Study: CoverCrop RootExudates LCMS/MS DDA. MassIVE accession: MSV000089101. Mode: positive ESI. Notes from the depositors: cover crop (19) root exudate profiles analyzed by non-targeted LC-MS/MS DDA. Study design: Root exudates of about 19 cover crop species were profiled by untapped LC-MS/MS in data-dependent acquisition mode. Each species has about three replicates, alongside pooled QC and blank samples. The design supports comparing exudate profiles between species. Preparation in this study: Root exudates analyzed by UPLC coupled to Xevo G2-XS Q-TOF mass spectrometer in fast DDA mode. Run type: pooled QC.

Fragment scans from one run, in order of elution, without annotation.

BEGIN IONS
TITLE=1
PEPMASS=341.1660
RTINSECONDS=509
105.0708 2
119.0871 7
131.0847 3
133.1013 2
147.1175 21
157.1012 10
175.1120 50
176.1169 4
185.0919 2
185.1015 2
203.1065 100
204.1106 8
231.1003 3
235.1329 3
END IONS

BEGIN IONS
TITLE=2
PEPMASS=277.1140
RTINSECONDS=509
91.0540 20
105.0705 67
107.0903 14
117.0704 14
119.0872 100
129.0695 59
131.0839 33
131.0948 21
133.0672 30
142.0780 60
145.0677 18
147.0780 18
147.0871 25
147.1172 79
157.0959 26
157.1038 75
161.0911 22
161.1012 19
171.0643 41
175.0740 20
175.1111 90
185.1043 32
189.0753 15
201.0481 41
203.1064 66
222.1261 16
233.1178 18
249.1214 16
END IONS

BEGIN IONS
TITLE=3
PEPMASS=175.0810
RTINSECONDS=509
77.0363 16
79.0548 11
91.0511 39
91.0567 50
93.0750 16
104.0616 18
105.0678 54
105.0765 30
115.0463 12
115.0549 56
115.0610 18
117.0653 23
117.0717 45
117.0768 15
119.0867 100
121.0648 12
122.1103 13
127.0543 13
129.0698 21
131.0895 13
141.0688 37
141.0783 13
142.0774 66
143.0825 12
145.0628 37
145.0698 48
159.0813 46
160.0873 47
END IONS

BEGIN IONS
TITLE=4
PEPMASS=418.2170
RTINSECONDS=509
147.1158 4
147.1228 3
175.1124 20
176.1191 2
185.1000 3
203.1071 100
204.1093 10
207.1380 3
221.1553 2
231.1012 22
235.1333 36
236.1365 4
249.1494 23
263.1277 56
264.1271 4
264.1407 3
277.1431 57
278.1493 7
281.1772 10
309.1685 3
END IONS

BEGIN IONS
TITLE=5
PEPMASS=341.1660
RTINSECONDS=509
105.0684 2
119.0849 7
131.0851 4
147.0791 2
147.1171 20
157.1008 9
175.1117 57
176.1155 4
185.0974 5
203.1065 100
204.1112 9
213.0954 3
231.1040 4
END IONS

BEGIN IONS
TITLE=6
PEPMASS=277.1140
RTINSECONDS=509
105.0712 44
115.0594 24
119.0836 57
119.0915 23
128.0626 26
129.0663 20
131.0854 43
133.0687 30
135.0828 12
142.0777 48
147.0817 30
147.1144 37
147.1211 60
147.1288 13
157.0674 16
157.1029 21
157.1101 13
161.0641 16
171.0650 18
175.0765 18
175.1131 100
185.0913 12
189.0803 15
201.0489 28
203.1086 50
222.1313 29
249.1081 14
263.1729 17
END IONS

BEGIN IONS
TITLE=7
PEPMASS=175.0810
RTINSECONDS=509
77.0384 28
77.0438 15
79.0550 27
91.0530 54
91.0598 26
103.0549 21
105.0678 41
105.0740 11
115.0533 27
116.0587 12
117.0696 46
117.0754 28
118.0712 11
119.0839 42
119.0923 38
128.0582 23
129.0693 11
131.0856 10
133.1053 10
141.0671 33
141.0743 21
142.0790 42
145.0652 100
146.0678 12
146.0779 12
159.0772 20
160.0875 21
160.0968 10
END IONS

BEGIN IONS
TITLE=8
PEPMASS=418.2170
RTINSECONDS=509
147.1137 3
157.0953 2
175.1132 22
176.1175 3
203.1067 100
204.1093 8
207.1431 5
231.1006 17
231.1407 2
232.1066 3
235.1331 25
235.1459 3
236.1327 3
245.1170 3
249.1501 18
263.1277 39
264.1310 5
277.1434 56
278.1492 10
281.1761 12
309.1693 5
END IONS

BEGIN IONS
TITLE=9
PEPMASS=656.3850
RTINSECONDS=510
87.0438 5
89.0587 25
105.0710 20
105.0782 6
106.0770 5
121.0651 35
131.0697 7
131.0838 5
133.0877 100
134.0939 7
147.0818 11
149.0979 8
165.0853 5
175.0939 6
175.1062 6
177.1128 31
191.1119 8
209.1279 7
223.1122 6
225.1322 6
265.1637 8
269.1525 39
297.1773 7
313.1828 13
535.3053 11
535.3282 6
639.3818 19
640.3785 13
END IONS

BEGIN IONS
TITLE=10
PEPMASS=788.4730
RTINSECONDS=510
89.0606 23
105.0686 23
105.0748 17
133.0856 73
167.1131 9
175.0981 16
177.1095 20
178.1134 6
219.1207 11
219.1300 9
221.1378 12
225.1272 12
251.1458 9
255.1555 8
265.1646 23
269.1517 38
295.1802 7
299.1779 8
313.1763 18
327.1142 10
397.2462 7
500.3318 6
682.5098 7
771.4421 39
771.4699 41
772.4382 15
772.4641 35
788.4737 100
END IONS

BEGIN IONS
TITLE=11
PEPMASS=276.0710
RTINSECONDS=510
91.0543 41
105.0724 33
115.0521 60
115.0608 31
117.0719 47
119.0861 91
127.0528 28
129.0702 65
131.0851 44
133.0630 30
133.0718 39
133.1016 29
142.0764 46
145.0968 32
147.1178 100
157.0989 62
157.1099 50
170.0632 86
175.0667 40
175.0746 50
175.1063 73
175.1155 93
185.0942 65
203.1019 37
232.1125 92
233.1214 35
248.1063 33
261.1539 49
END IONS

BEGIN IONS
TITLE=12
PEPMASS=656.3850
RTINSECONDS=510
89.0607 51
105.0664 8
105.0720 21
106.0733 6
121.0639 28
121.0725 22
122.0723 7
131.0825 6
133.0859 100
147.0769 6
165.0904 8
177.1139 40
221.1360 10
223.1119 11
225.1296 8
251.1416 6
255.1581 6
265.1602 6
269.1531 53
313.1782 6
315.1853 6
327.1009 5
396.3406 5
535.3090 6
639.3682 7
639.3852 12
640.3861 8
656.3911 18
END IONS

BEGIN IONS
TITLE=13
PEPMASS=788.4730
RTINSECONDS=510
89.0549 6
105.0711 21
131.0705 22
133.0841 36
133.0917 20
177.1151 26
254.1619 7
265.1758 9
269.1465 12
269.1602 16
279.1668 14
295.1695 6
313.1795 15
313.1893 15
386.2190 6
397.2480 9
508.2258 7
616.3163 7
647.3257 12
715.2736 8
717.6487 10
752.4336 7
771.4332 11
771.4671 24
772.4402 16
772.4648 10
780.4421 7
788.4765 100
END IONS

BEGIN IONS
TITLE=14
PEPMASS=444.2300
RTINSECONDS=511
113.9634 67
113.9739 16
155.0389 12
193.9232 13
195.9283 14
203.1055 99
223.0759 11
231.0970 13
231.1068 34
232.1149 10
235.1327 48
236.1259 10
241.1151 19
241.1313 29
249.1478 29
263.1271 100
264.1596 12
277.1469 71
281.1717 39
292.1626 12
296.2123 9
309.1754 16
321.0840 10
321.1325 11
362.1717 20
366.2166 13
385.1972 12
427.3322 12
END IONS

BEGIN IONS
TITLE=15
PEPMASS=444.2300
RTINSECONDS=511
113.9648 16
175.1070 18
193.9225 31
198.1402 10
203.1069 57
203.1149 30
213.0883 10
231.1060 11
231.1445 20
235.1263 10
235.1369 43
241.1250 32
242.1250 12
249.1492 32
249.1569 13
250.1564 14
259.1446 13
263.1288 56
264.1290 13
270.7641 13
277.1440 100
278.1512 31
281.1783 14
292.1601 11
319.1561 10
320.1562 11
320.1708 17
321.1470 14
END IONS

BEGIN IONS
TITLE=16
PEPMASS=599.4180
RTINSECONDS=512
59.0527 5
115.0774 5
117.0898 20
117.1009 2
118.0925 2
175.1371 8
233.1733 11
245.1264 2
291.0374 3
291.2166 2
311.1266 100
312.1293 12
498.7227 3
518.3275 2
559.3027 2
END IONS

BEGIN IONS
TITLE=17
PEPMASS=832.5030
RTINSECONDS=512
89.0626 7
105.0708 7
113.0598 3
117.0912 2
133.0831 18
133.0898 15
175.0996 10
177.1148 17
212.2445 2
221.1378 8
221.1515 2
235.1397 5
265.1525 2
267.1736 3
267.1920 2
269.1592 9
270.1616 5
295.1851 5
309.1958 6
353.2125 4
353.2342 3
643.8336 5
733.9405 3
773.2492 3
815.4695 19
815.4971 18
816.4832 23
832.5103 100
END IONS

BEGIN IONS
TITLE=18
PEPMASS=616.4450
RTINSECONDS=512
59.0520 17
87.0479 8
97.0676 4
115.0754 14
117.0916 100
152.1057 4
175.1329 87
233.1724 10
233.1924 4
234.1809 5
291.2115 7
291.2285 9
309.2312 4
320.2014 5
327.1152 5
329.1083 6
342.1498 4
350.1731 7
367.2728 6
392.2577 7
435.2571 5
459.2276 5
468.2398 5
599.3499 6
599.3838 5
599.4247 8
603.1806 5
607.4996 4
END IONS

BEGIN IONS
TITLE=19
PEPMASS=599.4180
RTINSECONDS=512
59.0480 3
99.0794 2
115.0799 3
117.0922 32
142.9421 2
175.1308 8
233.1693 2
275.1600 2
291.2278 3
293.1973 3
309.0650 3
311.1281 100
312.1324 19
313.2160 2
347.9931 2
367.1796 3
367.1964 2
462.1830 7
501.1556 2
517.3000 2
555.2854 2
END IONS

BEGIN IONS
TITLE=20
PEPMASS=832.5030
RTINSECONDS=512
89.0597 3
105.0685 15
131.0730 6
133.0836 6
133.0988 4
135.1076 6
165.0957 6
175.0940 4
175.1070 3
177.1112 15
191.1167 4
211.1363 4
219.1242 4
265.1604 4
269.1599 15
293.1704 3
296.1670 3
313.1728 3
313.1859 6
467.1988 3
622.2812 4
628.1917 4
766.4435 6
815.4681 18
815.5036 3
816.4922 21
821.1448 3
832.5051 100
END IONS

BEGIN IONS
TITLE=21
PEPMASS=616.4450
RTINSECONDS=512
59.0519 7
101.0702 5
101.0936 6
115.0765 5
117.0919 100
158.0807 7
175.1311 65
176.1360 5
233.1750 16
234.1165 5
234.1530 7
247.0631 5
275.0958 7
301.1544 5
323.0946 6
327.0979 4
338.0846 5
367.2757 4
384.1436 4
406.9173 12
416.3325 8
432.1957 4
446.2243 4
464.2495 7
520.3892 6
582.4004 5
599.4402 15
604.9877 4
END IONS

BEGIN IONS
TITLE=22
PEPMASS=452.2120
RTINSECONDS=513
109.1021 59
114.0922 45
117.0390 39
121.9648 72
139.0847 65
149.0940 50
211.1049 65
240.1992 55
244.1213 51
245.1688 50
257.1369 47
282.2780 58
283.1322 47
285.2386 66
311.2628 100
317.1923 38
334.2450 55
335.2094 46
347.1721 53
355.2426 55
361.1028 51
373.7580 38
388.1826 54
391.3062 41
392.2135 75
395.2711 46
409.2239 82
435.2773 71
END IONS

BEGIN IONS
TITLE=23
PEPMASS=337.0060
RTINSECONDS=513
83.0930 18
108.0590 19
121.0558 14
121.1037 20
137.0658 27
137.0976 13
146.0599 19
150.0883 14
151.0739 23
161.0976 20
163.1086 17
170.1951 21
179.1058 12
193.1152 33
195.0907 22
199.0665 20
207.1132 19
217.1373 18
219.1436 12
224.1185 24
229.1599 23
235.1740 15
237.1329 28
249.1523 23
275.1863 16
277.1788 100
291.1515 17
294.1466 13
END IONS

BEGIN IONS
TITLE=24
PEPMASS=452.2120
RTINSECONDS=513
94.0693 14
107.0908 17
124.0900 19
128.0659 17
138.0877 41
138.0953 15
155.0207 16
163.1613 22
195.0402 23
198.0429 13
210.1845 22
232.2090 15
237.1450 25
282.7419 17
283.1331 43
284.1394 37
288.0763 35
296.1570 18
311.2642 100
324.1458 26
366.3469 17
370.6561 20
380.2719 17
400.1189 15
409.2598 17
412.2530 48
413.1942 15
417.3134 15
END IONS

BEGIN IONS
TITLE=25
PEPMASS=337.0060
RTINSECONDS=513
79.0546 28
107.0965 23
108.0564 16
127.0034 25
131.0930 17
140.0798 21
145.1017 17
153.1046 21
167.0572 21
179.1013 19
181.0343 30
187.1465 17
193.1197 51
196.1353 29
199.0771 24
200.0824 17
204.1739 18
219.1028 18
234.1530 16
240.0803 16
249.1556 27
263.1624 100
264.1583 21
264.1803 19
277.1790 37
291.1938 26
295.1773 23
302.1802 16
END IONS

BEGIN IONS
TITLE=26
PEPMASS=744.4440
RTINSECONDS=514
87.0433 11
89.0587 27
89.0667 10
105.0664 9
105.0746 11
121.0658 44
131.0694 9
131.0770 13
133.0859 96
133.0968 15
134.0935 8
147.0794 13
165.0947 9
175.0952 8
175.1034 12
177.1120 51
221.1388 13
223.1081 9
225.1286 14
269.1553 43
309.1950 15
397.2394 9
504.3025 19
623.3633 11
703.5071 9
727.4247 58
728.4341 37
744.4534 100
END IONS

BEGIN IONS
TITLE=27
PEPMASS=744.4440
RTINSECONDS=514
87.0431 9
89.0608 20
105.0697 20
121.0668 29
131.0723 8
131.0870 10
133.0867 100
147.0813 11
175.0957 16
177.1105 67
177.1234 9
209.1198 17
221.1417 26
223.1195 13
225.1249 12
251.1488 9
269.1509 37
269.1660 23
313.1871 6
353.2243 9
504.3003 16
505.3128 9
623.3710 15
703.5142 11
727.4204 30
727.4413 26
728.4292 36
744.4506 64
END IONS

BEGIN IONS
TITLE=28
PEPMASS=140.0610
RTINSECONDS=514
63.0159 4
98.9662 5
115.0528 100
115.0611 34
END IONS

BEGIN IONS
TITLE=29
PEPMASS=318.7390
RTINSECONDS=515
118.0478 15
123.0516 9
126.0319 100
146.0449 12
146.1104 12
149.1343 9
151.0779 6
156.0414 45
159.1151 14
160.0454 8
163.0519 13
176.0586 32
179.9853 7
181.0703 14
181.1364 8
188.1683 9
200.2100 7
211.0299 6
214.1622 6
215.7786 9
217.0275 7
232.1221 7
235.0647 13
261.1519 6
272.2075 16
273.2364 6
279.1793 9
311.0834 9
END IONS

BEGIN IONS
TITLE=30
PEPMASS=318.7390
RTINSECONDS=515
91.0560 20
96.0911 10
108.0511 15
109.1028 17
126.0337 100
133.1082 15
145.1070 20
149.0680 18
154.0485 14
156.0441 43
174.0941 15
176.0546 21
176.0638 69
208.1184 16
218.1805 12
220.1755 19
230.2052 11
233.0417 14
233.1446 13
234.2342 19
235.0621 11
238.1462 11
263.1434 13
272.2122 30
276.1790 11
279.1761 11
286.1034 10
291.1359 12
END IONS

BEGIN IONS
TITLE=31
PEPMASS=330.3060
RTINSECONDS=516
70.0645 6
88.0760 27
102.0927 16
106.0868 34
286.3143 12
312.3266 100
313.3282 7
313.3417 4
END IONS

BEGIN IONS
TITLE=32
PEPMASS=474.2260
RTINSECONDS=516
89.0662 27
105.0666 81
121.0631 85
122.0769 35
123.1212 51
136.0822 32
149.0268 33
152.1468 34
187.1203 54
208.1422 97
215.1731 29
236.1057 59
247.1308 46
271.2524 43
276.1700 47
289.0988 39
295.1631 36
301.2502 35
321.9281 41
351.1173 36
365.9198 66
373.2406 32
393.1051 54
393.1274 44
394.1212 100
427.2459 30
433.2683 34
457.2581 39
END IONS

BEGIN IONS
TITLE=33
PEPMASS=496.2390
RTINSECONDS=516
95.0927 62
223.0932 100
479.2471 67
END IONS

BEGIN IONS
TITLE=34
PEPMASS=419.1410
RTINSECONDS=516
175.1147 14
189.1693 14
191.1482 15
203.1026 21
203.1157 44
204.1108 23
205.1139 17
205.1237 27
219.1345 26
223.1767 26
232.1078 22
235.1324 15
236.1492 15
237.1552 31
250.1544 18
251.1689 33
263.1303 29
264.1308 56
264.1488 15
265.1455 29
277.1483 28
278.1488 23
279.1584 100
283.1836 19
283.2024 17
337.1234 15
338.1258 19
403.2895 16
END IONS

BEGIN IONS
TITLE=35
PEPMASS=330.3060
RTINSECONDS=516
70.0645 7
70.0701 6
88.0764 41
102.0929 17
106.0862 37
106.0945 11
286.3086 16
312.3256 100
313.3277 16
313.3442 5
END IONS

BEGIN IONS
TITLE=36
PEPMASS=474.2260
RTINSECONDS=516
93.0680 16
93.0756 12
96.0751 10
105.0706 63
121.0698 18
139.1068 13
147.1267 13
177.1102 9
191.1010 15
210.0031 11
219.1796 10
247.1447 10
273.0806 10
332.1781 18
335.2091 10
351.1261 12
352.0849 13
365.1487 11
369.2113 18
387.2141 14
392.1168 51
392.1744 10
392.2526 30
392.2817 13
393.1140 100
394.1169 56
439.2737 10
451.1402 19
END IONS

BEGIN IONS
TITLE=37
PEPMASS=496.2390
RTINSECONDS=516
223.0964 100
414.6957 66
END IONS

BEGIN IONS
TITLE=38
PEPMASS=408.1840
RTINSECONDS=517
105.0318 98
105.0707 100
105.0780 76
115.0574 92
123.0842 49
133.1098 75
136.0794 98
161.1334 59
174.1452 55
188.1208 51
194.1628 65
199.1318 92
205.0768 92
210.0975 71
219.2212 69
227.1377 76
242.1213 73
276.1755 51
287.1467 63
300.2370 67
300.2717 92
317.2582 90
327.1633 67
334.1667 67
338.1913 59
351.2256 55
375.2070 57
391.2466 84
END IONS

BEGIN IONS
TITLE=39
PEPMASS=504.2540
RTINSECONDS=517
105.0642 6
105.0712 10
225.1285 9
241.1331 6
253.1264 6
271.1310 9
271.1429 7
275.1617 15
275.1707 25
279.1239 6
285.1537 7
303.1616 78
304.1625 31
307.1914 8
331.1525 16
332.1606 8
335.1811 33
335.1951 28
336.1879 9
363.1795 100
364.1832 28
364.1961 15
367.2091 12
381.1462 12
389.1904 7
395.2055 11
427.2378 11
463.1809 6
END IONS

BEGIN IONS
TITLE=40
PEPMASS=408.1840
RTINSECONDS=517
99.0868 37
117.0704 35
131.0848 51
135.0891 33
136.0827 47
151.0806 58
161.1344 34
169.0665 32
178.1273 37
181.1328 39
190.1685 65
191.0734 33
196.1148 33
216.1158 34
223.1093 34
231.0990 34
239.1445 34
242.1248 100
242.1312 45
243.1221 54
245.0991 40
269.1339 35
302.2529 47
327.1514 40
347.2966 51
348.2691 57
362.2202 40
390.3381 74
END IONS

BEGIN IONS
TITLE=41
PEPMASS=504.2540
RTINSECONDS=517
102.0740 17
105.0691 15
105.0758 23
121.0667 4
133.0861 11
177.1277 5
225.1324 6
243.1364 9
271.1278 8
275.1505 8
275.1644 12
277.1508 7
303.1612 54
303.1761 7
304.1586 12
307.1964 6
331.1544 5
332.1620 5
335.1891 48
336.1882 4
345.1701 8
363.1833 100
364.1804 15
364.1994 6
367.2207 16
395.2058 13
423.0841 5
427.2370 8
END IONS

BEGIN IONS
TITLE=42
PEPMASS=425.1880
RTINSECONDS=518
105.0718 3
110.0340 69
123.0431 34
138.0662 63
209.0821 11
210.0866 100
211.0869 9
211.0961 10
212.1061 2
237.1147 8
239.1245 10
239.1357 3
240.1328 3
309.1326 3
325.1667 5
343.1316 66
344.1365 12
END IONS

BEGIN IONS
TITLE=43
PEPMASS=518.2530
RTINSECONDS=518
518.2761 100
END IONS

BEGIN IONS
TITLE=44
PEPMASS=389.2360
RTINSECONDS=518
91.0521 3
105.0679 2
107.0486 17
107.0572 4
119.0522 6
135.0814 100
136.0831 6
155.0972 3
177.0606 2
183.0850 4
195.0833 2
196.0886 20
197.0905 2
207.0937 3
236.1309 3
251.1443 4
317.1442 3
318.1569 5
330.1758 3
345.1839 46
346.1929 12
346.2602 4
389.2364 6
END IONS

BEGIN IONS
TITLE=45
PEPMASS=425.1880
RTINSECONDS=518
110.0348 70
123.0423 31
124.0481 2
138.0651 87
139.0684 5
209.0798 12
210.0859 100
211.0934 24
237.1124 13
238.1194 4
239.1277 11
309.1303 4
311.1470 6
325.1569 3
343.1304 42
344.1307 7
END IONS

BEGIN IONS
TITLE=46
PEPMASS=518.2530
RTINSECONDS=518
518.2760 100
END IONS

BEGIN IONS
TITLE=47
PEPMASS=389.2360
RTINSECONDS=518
107.0527 20
115.0535 3
118.0706 2
123.0529 2
135.0817 100
136.0854 5
179.0931 7
187.1196 2
196.0915 14
199.1184 2
203.1053 4
205.1287 2
211.1143 2
227.1100 2
251.1412 2
276.0216 7
305.2184 2
317.1552 6
318.1639 2
345.1768 21
345.1911 23
346.1837 7
372.2144 5
372.2309 3
389.2379 3
END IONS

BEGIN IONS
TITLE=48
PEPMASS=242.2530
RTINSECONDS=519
57.0694 58
58.0632 6
71.0844 52
77.0386 10
79.0562 10
83.0926 12
85.0997 6
85.1041 8
89.0386 5
97.1016 18
102.0931 5
105.0324 12
117.0693 5
123.0830 16
125.0202 5
129.0758 16
133.1005 5
145.0608 7
155.0874 15
165.0960 7
173.0855 6
174.1411 6
186.1410 9
187.1133 5
197.0884 7
198.0973 7
227.0855 6
228.0956 100
END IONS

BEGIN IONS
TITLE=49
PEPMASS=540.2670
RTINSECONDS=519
540.2889 100
END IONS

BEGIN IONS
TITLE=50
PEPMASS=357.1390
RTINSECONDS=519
93.0640 4
95.0401 4
97.0681 4
171.1203 5
187.0720 5
190.1028 12
191.1075 5
203.1127 10
205.1293 11
210.1023 6
216.1429 4
219.1003 8
237.1444 4
240.1276 8
256.1710 4
259.2233 4
271.2225 9
274.1068 5
280.1405 4
288.2265 4
296.2956 100
297.2932 6
297.3085 9
299.1568 4
305.1836 4
316.1518 5
339.1770 4
340.1999 4
END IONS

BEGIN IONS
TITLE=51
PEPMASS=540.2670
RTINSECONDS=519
540.2889 100
END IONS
